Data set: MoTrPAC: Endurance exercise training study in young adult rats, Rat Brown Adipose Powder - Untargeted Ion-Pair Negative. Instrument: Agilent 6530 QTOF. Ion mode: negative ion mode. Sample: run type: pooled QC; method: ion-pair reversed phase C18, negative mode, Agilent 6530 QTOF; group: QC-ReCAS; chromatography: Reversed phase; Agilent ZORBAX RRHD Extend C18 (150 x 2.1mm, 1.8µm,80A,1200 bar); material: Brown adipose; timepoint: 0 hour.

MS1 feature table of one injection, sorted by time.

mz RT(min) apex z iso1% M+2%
494.935 0.70 2.3e3 - - -
632.887 0.70 2.1e3 - - -
642.939 0.72 1.8e3 - - -
626.876 0.72 1.7e3 - - -
554.884 0.73 1.8e3 - - -
606.972 0.73 1.7e3 - - -
458.974 0.75 2.1e3 - - -
492.949 0.77 2.7e3 - - -
554.878 0.78 2.0e3 - - -
618.914 0.78 1.8e3 1 52 -
700.926 0.80 1.8e3 - - -
610.906 0.82 2.8e3 - - -
734.912 0.82 2.2e3 - - -
632.882 0.82 2.0e3 - - -
358.966 0.83 1.7e3 - - -
628.874 0.85 2.3e3 - - -
558.959 0.87 3.5e3 - - -
600.944 0.88 2.0e3 - - -
740.940 0.90 1.8e3 - - -
1037.931 0.92 2.9e3 - - -
382.983 0.92 1.9e3 - - -
700.925 0.93 2.1e3 - - -
458.970 0.93 2.0e3 - - -
99.926 0.93 1.8e3 - - -
158.939 0.95 4.3e3 - - -
496.926 0.97 1.8e3 - - -
452.920 0.97 1.7e3 - - -
127.001 1.00 5.2e3 - - -
1118.990 1.02 6.9e3 - - -
1136.971 1.02 6.8e3 - - -
996.988 1.02 6.7e3 - - -
448.026 1.02 5.7e3 - - -
930.963 1.02 5.7e3 - - -
1094.968 1.02 5.3e3 - - -
1070.954 1.02 5.2e3 - - -
1176.958 1.02 5.0e3 - - -
988.958 1.02 4.7e3 - - -
906.959 1.02 4.6e3 - - -
734.000 1.03 7.4e3 - - -
1134.981 1.03 6.2e3 - - -
